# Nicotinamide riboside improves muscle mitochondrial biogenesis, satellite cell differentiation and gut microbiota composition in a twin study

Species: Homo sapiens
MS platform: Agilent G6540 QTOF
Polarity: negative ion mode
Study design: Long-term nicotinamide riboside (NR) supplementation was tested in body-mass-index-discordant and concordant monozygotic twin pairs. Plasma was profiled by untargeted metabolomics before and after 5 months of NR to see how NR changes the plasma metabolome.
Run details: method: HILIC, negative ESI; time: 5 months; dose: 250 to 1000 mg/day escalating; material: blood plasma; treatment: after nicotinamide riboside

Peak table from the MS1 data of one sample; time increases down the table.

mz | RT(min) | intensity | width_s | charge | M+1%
656.998 | 11.28 | 1.2e3 | 18 | - | -
759.004 | 11.28 | 1.1e3 | 34 | - | -
500.990 | 11.28 | 1.1e3 | 6 | - | -
526.998 | 11.28 | 1.0e3 | 18 | - | -
829.003 | 11.28 | 9.5e2 | 8 | - | -
310.990 | 11.28 | 8.7e2 | 9 | - | -
666.999 | 11.29 | 1.2e3 | 12 | - | -
468.991 | 11.29 | 1.1e3 | 7 | - | -
839.010 | 11.29 | 1.0e3 | 6 | - | -
305.000 | 11.29 | 1.0e3 | 13 | - | -
626.992 | 11.29 | 9.8e2 | 6 | - | -
931.009 | 11.29 | 8.9e2 | 9 | - | -
837.003 | 11.29 | 8.5e2 | 44 | - | -
899.007 | 11.29 | 8.0e2 | 17 | - | -
781.003 | 11.30 | 1.3e3 | 43 | - | -
502.996 | 11.30 | 1.2e3 | 27 | - | -
410.992 | 11.30 | 1.2e3 | 21 | - | -
312.993 | 11.30 | 1.1e3 | 38 | - | -
567.002 | 11.30 | 1.1e3 | 6 | - | -
761.004 | 11.30 | 1.0e3 | 51 | - | -
486.997 | 11.31 | 1.1e3 | 12 | - | -
629.000 | 11.31 | 1.1e3 | 31 | - | -
708.998 | 11.31 | 9.1e2 | 8 | - | -
1001.003 | 11.31 | 8.0e2 | 4 | - | -
250.993 | 11.32 | 1.2e3 | 35 | - | -
721.002 | 11.32 | 1.2e3 | 40 | - | -
412.996 | 11.32 | 1.2e3 | 26 | - | -
731.010 | 11.32 | 1.1e3 | 4 | - | -
462.992 | 11.32 | 1.0e3 | 7 | - | -
849.001 | 11.32 | 8.9e2 | 10 | - | -
766.993 | 11.32 | 8.9e2 | 5 | - | -
867.019 | 11.32 | 8.0e2 | 6 | - | -
510.998 | 11.33 | 1.2e3 | 42 | - | -
274.992 | 11.33 | 1.2e3 | 31 | - | -
246.983 | 11.33 | 1.2e3 | 15 | - | -
594.991 | 11.33 | 1.2e3 | 43 | - | -
322.990 | 11.33 | 1.2e3 | 6 | - | -
659.000 | 11.33 | 1.2e3 | 21 | - | -
570.997 | 11.33 | 1.1e3 | 42 | - | -
624.999 | 11.33 | 1.1e3 | 50 | - | -
288.998 | 11.33 | 9.8e2 | 7 | - | -
851.006 | 11.33 | 9.2e2 | 31 | - | -
955.008 | 11.33 | 9.0e2 | 37 | - | -
560.993 | 11.33 | 8.9e2 | 11 | - | -
989.008 | 11.33 | 8.3e2 | 18 | - | -
182.988 | 11.33 | 8.3e2 | 8 | - | -
688.998 | 11.34 | 1.2e3 | 9 | - | -
538.998 | 11.34 | 1.2e3 | 19 | - | -
611.001 | 11.34 | 1.2e3 | 23 | - | -
599.003 | 11.34 | 1.1e3 | 23 | - | -
316.990 | 11.34 | 1.1e3 | 29 | - | -
236.980 | 11.34 | 1.1e3 | 25 | - | -
652.994 | 11.34 | 1.1e3 | 12 | - | -
757.004 | 11.34 | 1.1e3 | 28 | - | -
753.007 | 11.34 | 1.0e3 | 6 | - | -
777.008 | 11.34 | 9.8e2 | 15 | - | -
691.007 | 11.34 | 9.3e2 | 5 | - | -
1035.005 | 11.34 | 8.7e2 | 31 | - | -
953.012 | 11.34 | 8.2e2 | 29 | - | -
915.016 | 11.34 | 8.1e2 | 7 | - | -
751.004 | 11.35 | 1.2e3 | 95 | - | -
366.998 | 11.35 | 1.2e3 | 5 | - | -
673.000 | 11.35 | 1.2e3 | 45 | - | -
526.999 | 11.35 | 1.1e3 | 8 | - | -
823.002 | 11.35 | 9.2e2 | 24 | - | -
799.005 | 11.35 | 8.7e2 | 6 | - | -
608.990 | 11.35 | 8.6e2 | 4 | - | -
638.997 | 11.36 | 1.0e3 | 9 | - | -
436.995 | 11.36 | 1.0e3 | 2 | - | -
929.006 | 11.36 | 1.0e3 | 13 | - | -
741.003 | 11.36 | 1.0e3 | 43 | - | -
671.003 | 11.36 | 9.4e2 | 19 | - | -
813.006 | 11.36 | 9.1e2 | 9 | - | -
785.000 | 11.37 | 1.1e3 | 33 | - | -
627.001 | 11.37 | 1.1e3 | 36 | - | -
212.993 | 11.37 | 9.8e2 | 4 | - | -
320.992 | 11.37 | 9.1e2 | 4 | - | -
290.989 | 11.37 | 9.1e2 | 5 | - | -
246.999 | 11.37 | 8.8e2 | 13 | - | -
883.006 | 11.37 | 8.7e2 | 26 | - | -
743.005 | 11.38 | 1.3e3 | 20 | - | -
631.001 | 11.38 | 1.2e3 | 3 | - | -
475.000 | 11.38 | 1.2e3 | 10 | - | -
723.002 | 11.38 | 1.2e3 | 85 | - | -
531.001 | 11.38 | 1.1e3 | 6 | - | -
698.993 | 11.38 | 9.8e2 | 10 | - | -
281.003 | 11.38 | 9.5e2 | 5 | - | -
414.992 | 11.38 | 8.9e2 | 4 | - | -
873.000 | 11.38 | 8.6e2 | 18 | - | -
683.003 | 11.39 | 1.3e3 | 29 | - | -
679.000 | 11.39 | 1.2e3 | 16 | - | -
633.005 | 11.39 | 1.1e3 | 7 | - | -
707.004 | 11.39 | 1.1e3 | 34 | - | -
897.003 | 11.39 | 8.6e2 | 23 | - | -
614.996 | 11.40 | 1.1e3 | 6 | - | -
364.993 | 11.40 | 1.1e3 | 20 | - | -
795.001 | 11.40 | 1.1e3 | 39 | - | -
817.003 | 11.40 | 1.0e3 | 16 | - | -
923.005 | 11.40 | 9.3e2 | 49 | - | -
865.011 | 11.40 | 8.9e2 | 18 | - | -
845.002 | 11.40 | 8.7e2 | 15 | - | -
410.995 | 11.41 | 1.3e3 | 10 | - | -
584.998 | 11.41 | 1.2e3 | 40 | - | -
620.992 | 11.41 | 1.2e3 | 4 | - | -
801.002 | 11.41 | 1.0e3 | 62 | - | -
286.994 | 11.41 | 1.0e3 | 12 | - | -
242.988 | 11.41 | 9.7e2 | 3 | - | -
919.002 | 11.41 | 9.0e2 | 13 | - | -
885.004 | 11.41 | 8.6e2 | 29 | - | -
334.993 | 11.42 | 1.2e3 | 18 | - | -
436.997 | 11.42 | 1.2e3 | 28 | - | -
392.991 | 11.42 | 1.2e3 | 9 | - | -
753.004 | 11.42 | 1.1e3 | 29 | - | -
661.001 | 11.42 | 1.1e3 | 40 | - | -
831.004 | 11.42 | 1.0e3 | 34 | - | -
849.015 | 11.42 | 8.4e2 | 11 | - | -
590.997 | 11.43 | 1.2e3 | 24 | - | -
681.000 | 11.43 | 1.2e3 | 67 | - | -
639.003 | 11.43 | 1.2e3 | 6 | - | -
628.993 | 11.43 | 1.0e3 | 7 | - | -
895.002 | 11.43 | 9.1e2 | 22 | - | -
945.010 | 11.43 | 8.3e2 | 20 | - | -
250.994 | 11.44 | 1.2e3 | 7 | - | -
640.997 | 11.44 | 1.1e3 | 10 | - | -
803.011 | 11.44 | 1.0e3 | 12 | 1 | 46
911.007 | 11.44 | 1.0e3 | 12 | - | -
701.005 | 11.44 | 9.9e2 | 35 | - | -
857.008 | 11.44 | 9.0e2 | 26 | - | -
619.001 | 11.45 | 1.2e3 | 25 | - | -
647.001 | 11.45 | 1.1e3 | 37 | - | -
734.998 | 11.45 | 1.1e3 | 13 | - | -
478.999 | 11.45 | 9.6e2 | 5 | - | -
819.000 | 11.45 | 9.3e2 | 21 | - | -
694.994 | 11.45 | 8.8e2 | 5 | - | -
839.003 | 11.45 | 8.2e2 | 4 | - | -
424.992 | 11.46 | 1.3e3 | 26 | - | -
578.997 | 11.46 | 1.2e3 | 39 | - | -
593.000 | 11.46 | 1.1e3 | 17 | - | -
798.998 | 11.46 | 9.9e2 | 8 | - | -
286.987 | 11.46 | 9.1e2 | 6 | - | -
824.999 | 11.46 | 9.0e2 | 26 | - | -
572.998 | 11.47 | 1.2e3 | 46 | - | -
550.997 | 11.47 | 1.2e3 | 10 | - | -
428.993 | 11.47 | 1.1e3 | 21 | - | -
759.005 | 11.47 | 1.0e3 | 21 | - | -
567.003 | 11.47 | 1.0e3 | 4 | - | -
849.003 | 11.47 | 9.4e2 | 10 | - | -
349.000 | 11.47 | 9.1e2 | 10 | - | -
877.008 | 11.47 | 8.8e2 | 42 | - | -
951.010 | 11.47 | 8.1e2 | 33 | - | -
745.000 | 11.48 | 1.3e3 | 32 | - | -
530.994 | 11.48 | 1.2e3 | 7 | - | -
412.998 | 11.48 | 1.1e3 | 5 | - | -
699.004 | 11.48 | 1.1e3 | 28 | - | -
777.000 | 11.48 | 1.0e3 | 4 | - | -
705.000 | 11.48 | 1.0e3 | 39 | - | -
937.007 | 11.48 | 9.2e2 | 11 | - | -
927.011 | 11.48 | 8.3e2 | 21 | - | -
695.004 | 11.49 | 1.2e3 | 4 | - | -
693.003 | 11.49 | 1.2e3 | 62 | - | -
398.995 | 11.49 | 1.2e3 | 26 | - | -
564.992 | 11.49 | 1.1e3 | 7 | - | -
785.002 | 11.49 | 9.9e2 | 22 | - | -
883.010 | 11.49 | 9.9e2 | 13 | - | -
526.995 | 11.49 | 9.5e2 | 7 | - | -
733.011 | 11.49 | 9.0e2 | 4 | - | -
755.000 | 11.50 | 1.1e3 | 32 | - | -
674.999 | 11.50 | 1.1e3 | 6 | - | -
242.989 | 11.50 | 9.6e2 | 2 | - | -
362.997 | 11.50 | 9.6e2 | 14 | - | -
887.009 | 11.50 | 9.3e2 | 24 | - | -
566.994 | 11.51 | 1.3e3 | 3 | - | -
404.994 | 11.51 | 1.1e3 | 28 | - | -
416.998 | 11.51 | 1.1e3 | 6 | - | -
690.999 | 11.51 | 1.1e3 | 10 | - | -
727.001 | 11.51 | 1.1e3 | 48 | - | -
260.996 | 11.51 | 9.6e2 | 24 | - | -
306.991 | 11.51 | 9.0e2 | 5 | - | -
777.008 | 11.52 | 1.2e3 | 5 | - | -
857.005 | 11.52 | 1.1e3 | 19 | - | -
298.995 | 11.53 | 1.2e3 | 59 | - | -
829.006 | 11.53 | 1.1e3 | 57 | - | -
899.014 | 11.53 | 1.0e3 | 7 | - | -
290.991 | 11.53 | 9.6e2 | 6 | - | -
837.005 | 11.53 | 9.3e2 | 39 | - | -
799.008 | 11.53 | 9.2e2 | 4 | - | -
360.999 | 11.53 | 8.9e2 | 4 | - | -
905.000 | 11.53 | 8.7e2 | 6 | - | -
328.988 | 11.54 | 1.0e3 | 7 | - | -
765.001 | 11.54 | 1.0e3 | 31 | - | -
240.994 | 11.54 | 9.4e2 | 16 | - | -
839.013 | 11.54 | 8.7e2 | 6 | - | -
284.996 | 11.54 | 8.6e2 | 10 | - | -
985.003 | 11.54 | 8.3e2 | 15 | - | -
827.012 | 11.54 | 8.3e2 | 4 | - | -
889.003 | 11.54 | 8.3e2 | 20 | - | -
556.999 | 11.55 | 1.2e3 | 21 | - | -
535.004 | 11.55 | 1.1e3 | 7 | - | -
527.002 | 11.55 | 9.5e2 | 6 | - | -
739.001 | 11.56 | 1.2e3 | 50 | - | -
380.992 | 11.56 | 1.1e3 | 19 | - | -
492.998 | 11.57 | 1.3e3 | 24 | - | -
642.999 | 11.57 | 1.2e3 | 31 | - | -
296.998 | 11.57 | 1.2e3 | 4 | - | -
506.996 | 11.57 | 1.0e3 | 9 | - | -
572.992 | 11.57 | 9.3e2 | 4 | - | -
879.005 | 11.57 | 8.5e2 | 56 | - | -
977.006 | 11.57 | 8.3e2 | 19 | - | -
542.003 | 11.57 | 8.0e2 | 7 | - | -
531.000 | 11.58 | 1.2e3 | 17 | - | -
763.002 | 11.58 | 1.1e3 | 61 | - | -
713.002 | 11.58 | 1.0e3 | 18 | - | -
855.010 | 11.58 | 9.7e2 | 17 | - | -
677.005 | 11.59 | 1.2e3 | 14 | - | -
494.993 | 11.59 | 1.2e3 | 11 | - | -
352.992 | 11.59 | 1.2e3 | 17 | - | -
719.003 | 11.59 | 1.1e3 | 95 | - | -
821.006 | 11.59 | 9.3e2 | 45 | - | -
328.997 | 11.59 | 9.1e2 | 10 | - | -
947.011 | 11.59 | 8.9e2 | 53 | - | -
803.000 | 11.59 | 8.6e2 | 9 | - | -
1087.002 | 11.59 | 8.4e2 | 4 | - | -
403.000 | 11.60 | 1.3e3 | 5 | - | -
529.002 | 11.60 | 1.2e3 | 20 | - | -
670.996 | 11.60 | 1.1e3 | 19 | - | -
346.992 | 11.60 | 1.0e3 | 8 | - | -
246.982 | 11.60 | 8.9e2 | 5 | - | -
629.000 | 11.61 | 1.2e3 | 32 | - | -
687.001 | 11.61 | 1.2e3 | 33 | - | -
474.999 | 11.61 | 1.2e3 | 7 | - | -
747.003 | 11.61 | 1.1e3 | 52 | - | -
119.036 | 11.61 | 9.4e2 | 33 | - | -
885.009 | 11.61 | 8.6e2 | 13 | - | -
919.008 | 11.61 | 8.6e2 | 12 | - | -
909.005 | 11.61 | 8.3e2 | 33 | - | -
601.000 | 11.62 | 1.2e3 | 25 | - | -
588.999 | 11.62 | 1.2e3 | 54 | - | -
320.997 | 11.62 | 1.2e3 | 20 | - | -
771.004 | 11.62 | 1.1e3 | 24 | - | -
559.001 | 11.62 | 9.6e2 | 10 | - | -
638.997 | 11.62 | 9.5e2 | 12 | - | -
833.005 | 11.62 | 9.3e2 | 43 | - | -
717.003 | 11.63 | 1.0e3 | 38 | - | -
496.997 | 11.63 | 9.8e2 | 4 | - | -
735.004 | 11.63 | 8.3e2 | 5 | - | -
649.001 | 11.64 | 1.2e3 | 17 | - | -
384.991 | 11.64 | 1.1e3 | 6 | - | -
592.993 | 11.64 | 1.1e3 | 12 | - | -
560.999 | 11.64 | 1.1e3 | 20 | - | -
803.008 | 11.64 | 8.8e2 | 3 | - | -
216.993 | 11.64 | 8.5e2 | 9 | - | -
865.014 | 11.64 | 8.2e2 | 8 | - | -
330.997 | 11.65 | 1.3e3 | 12 | - | -
594.998 | 11.65 | 1.2e3 | 4 | - | -
474.995 | 11.65 | 1.2e3 | 38 | - | -
456.993 | 11.65 | 1.2e3 | 13 | - | -
534.997 | 11.65 | 1.2e3 | 20 | - | -
699.003 | 11.65 | 1.2e3 | 55 | - | -
899.003 | 11.65 | 9.2e2 | 10 | - | -
787.002 | 11.66 | 1.1e3 | 56 | 1 | 48
590.991 | 11.66 | 1.0e3 | 6 | - | -
404.996 | 11.66 | 1.0e3 | 9 | - | -
743.001 | 11.66 | 1.0e3 | 18 | - | -
739.006 | 11.66 | 1.0e3 | 10 | - | -
815.012 | 11.66 | 9.5e2 | 12 | - | -
518.994 | 11.66 | 9.3e2 | 4 | - | -
777.007 | 11.66 | 9.2e2 | 20 | - | -
881.004 | 11.66 | 8.7e2 | 18 | - | -
657.001 | 11.67 | 1.2e3 | 20 | - | -
286.991 | 11.67 | 1.1e3 | 9 | - | -
558.993 | 11.67 | 1.0e3 | 9 | - | -
781.006 | 11.67 | 9.1e2 | 13 | - | -
330.990 | 11.67 | 9.0e2 | 7 | - | -
162.997 | 11.67 | 8.5e2 | 5 | - | -
933.007 | 11.67 | 8.2e2 | 28 | - | -
675.000 | 11.68 | 1.1e3 | 12 | - | -
869.006 | 11.68 | 1.1e3 | 34 | - | -
304.995 | 11.68 | 9.2e2 | 22 | - | -
506.990 | 11.69 | 1.3e3 | 10 | - | -
789.013 | 11.69 | 9.9e2 | 7 | - | -
749.007 | 11.69 | 9.8e2 | 4 | - | -
827.003 | 11.69 | 9.6e2 | 17 | - | -
819.006 | 11.69 | 9.0e2 | 49 | - | -
290.994 | 11.69 | 8.6e2 | 6 | - | -
759.007 | 11.69 | 8.3e2 | 5 | - | -
284.992 | 11.69 | 8.3e2 | 6 | - | -
851.005 | 11.69 | 8.2e2 | 17 | - | -
891.001 | 11.69 | 8.1e2 | 17 | - | -
538.997 | 11.70 | 1.1e3 | 12 | - | -
681.007 | 11.70 | 1.1e3 | 7 | - | -
937.010 | 11.70 | 1.0e3 | 23 | - | -
809.005 | 11.70 | 1.0e3 | 79 | - | -
366.997 | 11.70 | 1.0e3 | 17 | - | -
783.008 | 11.70 | 8.4e2 | 8 | - | -
236.980 | 11.71 | 1.2e3 | 44 | - | -
917.012 | 11.71 | 8.7e2 | 6 | - | -
436.990 | 11.72 | 1.1e3 | 7 | - | -
610.998 | 11.72 | 1.1e3 | 8 | - | -
791.004 | 11.72 | 1.0e3 | 51 | - | -
775.004 | 11.72 | 1.0e3 | 54 | - | -
893.009 | 11.72 | 9.5e2 | 32 | - | -
797.002 | 11.72 | 9.3e2 | 46 | - | -
929.006 | 11.72 | 8.5e2 | 17 | - | -
883.006 | 11.72 | 8.5e2 | 9 | - | -
613.002 | 11.73 | 1.2e3 | 50 | - | -
915.004 | 11.73 | 1.1e3 | 31 | - | -
428.999 | 11.73 | 9.3e2 | 5 | - | -
284.995 | 11.73 | 8.9e2 | 13 | - | -
176.998 | 11.73 | 8.4e2 | 19 | - | -
208.985 | 11.73 | 8.1e2 | 10 | - | -
683.000 | 11.74 | 1.2e3 | 21 | - | -
446.995 | 11.74 | 1.2e3 | 63 | - | -
645.000 | 11.74 | 1.2e3 | 15 | - | -
274.991 | 11.74 | 1.1e3 | 20 | - | -
598.995 | 11.74 | 1.0e3 | 7 | - | -
511.001 | 11.74 | 1.0e3 | 5 | - | -
248.997 | 11.74 | 9.3e2 | 28 | - | -
266.989 | 11.74 | 8.0e2 | 8 | - | -
486.996 | 11.75 | 1.2e3 | 14 | - | -
702.995 | 11.75 | 1.0e3 | 8 | - | -
462.993 | 11.75 | 9.7e2 | 5 | - | -
644.989 | 11.75 | 9.5e2 | 4 | - | -
320.993 | 11.75 | 8.2e2 | 9 | - | -
526.995 | 11.76 | 1.3e3 | 14 | - | -
596.999 | 11.76 | 1.3e3 | 40 | - | -
577.000 | 11.76 | 1.2e3 | 70 | - | -
346.997 | 11.76 | 1.2e3 | 10 | - | -
647.005 | 11.76 | 1.1e3 | 5 | - | -
657.000 | 11.76 | 1.1e3 | 17 | - | -
778.998 | 11.76 | 1.0e3 | 18 | - | -
917.003 | 11.76 | 9.1e2 | 61 | - | -
476.995 | 11.77 | 1.2e3 | 39 | - | -
757.005 | 11.77 | 1.1e3 | 28 | - | -
531.003 | 11.77 | 1.1e3 | 10 | - | -
364.998 | 11.77 | 1.0e3 | 6 | - | -
725.006 | 11.77 | 1.0e3 | 19 | - | -
799.003 | 11.77 | 9.4e2 | 26 | - | -
911.011 | 11.77 | 8.0e2 | 8 | - | -
587.007 | 11.78 | 1.2e3 | 7 | - | -
342.990 | 11.78 | 1.2e3 | 18 | - | -
863.007 | 11.78 | 1.0e3 | 26 | - | -
292.992 | 11.78 | 9.1e2 | 10 | - | -
713.009 | 11.78 | 8.8e2 | 4 | - | -
608.995 | 11.79 | 1.1e3 | 21 | - | -
591.001 | 11.79 | 1.1e3 | 7 | - | -
851.004 | 11.79 | 8.1e2 | 6 | - | -
603.003 | 11.81 | 1.2e3 | 2 | - | -
414.997 | 11.81 | 1.2e3 | 51 | - | -
572.993 | 11.81 | 1.1e3 | 5 | - | -
496.993 | 11.81 | 1.1e3 | 10 | - | -
643.001 | 11.81 | 1.0e3 | 23 | - | -
402.992 | 11.82 | 1.1e3 | 6 | - | -
286.992 | 11.82 | 1.0e3 | 9 | - | -
594.994 | 11.82 | 1.0e3 | 10 | - | -
487.002 | 11.82 | 9.6e2 | 7 | - | -
224.997 | 11.82 | 8.3e2 | 10 | - | -
1003.010 | 11.82 | 8.2e2 | 69 | - | -
346.992 | 11.83 | 1.1e3 | 13 | - | -
639.002 | 11.83 | 1.1e3 | 13 | - | -
714.992 | 11.83 | 1.1e3 | 4 | - | -
945.011 | 11.83 | 1.0e3 | 10 | - | -
823.006 | 11.83 | 1.0e3 | 21 | - | -
825.003 | 11.83 | 9.2e2 | 12 | - | -
366.990 | 11.83 | 8.9e2 | 4 | - | -
785.006 | 11.83 | 8.9e2 | 17 | - | -
831.009 | 11.83 | 8.3e2 | 7 | - | -
328.991 | 11.84 | 1.1e3 | 8 | - | -
272.998 | 11.84 | 1.0e3 | 22 | - | -
859.006 | 11.84 | 8.9e2 | 26 | - | -
334.993 | 11.85 | 1.2e3 | 3 | - | -
505.002 | 11.85 | 1.2e3 | 7 | - | -
625.001 | 11.85 | 1.1e3 | 18 | - | -
841.004 | 11.85 | 1.0e3 | 65 | - | -
749.005 | 11.85 | 1.0e3 | 4 | - | -
610.998 | 11.85 | 9.8e2 | 9 | - | -
586.998 | 11.86 | 1.2e3 | 42 | - | -
590.997 | 11.86 | 1.2e3 | 7 | - | -
486.995 | 11.86 | 1.2e3 | 7 | - | -
613.005 | 11.86 | 1.2e3 | 12 | - | -
212.996 | 11.86 | 1.1e3 | 9 | - | -
571.001 | 11.86 | 1.1e3 | 18 | - | -
661.002 | 11.86 | 1.1e3 | 22 | - | -
703.004 | 11.86 | 1.0e3 | 12 | - | -
868.999 | 11.86 | 9.8e2 | 7 | - | -
845.005 | 11.86 | 9.0e2 | 32 | - | -
627.001 | 11.87 | 1.2e3 | 25 | - | -
368.993 | 11.87 | 1.1e3 | 6 | - | -
462.998 | 11.87 | 1.1e3 | 9 | - | -
558.999 | 11.87 | 1.1e3 | 6 | - | -
866.999 | 11.87 | 8.8e2 | 14 | - | -
897.006 | 11.87 | 8.8e2 | 9 | - | -
679.000 | 11.88 | 1.2e3 | 20 | - | -
739.001 | 11.88 | 1.1e3 | 37 | - | -
730.999 | 11.88 | 1.0e3 | 10 | - | -
286.976 | 11.88 | 8.5e2 | 5 | - | -
497.000 | 11.89 | 1.2e3 | 12 | - | -
850.997 | 11.89 | 1.0e3 | 11 | - | -
252.992 | 11.89 | 8.7e2 | 3 | - | -
304.999 | 11.89 | 8.6e2 | 9 | - | -
1035.015 | 11.89 | 8.2e2 | 8 | - | -
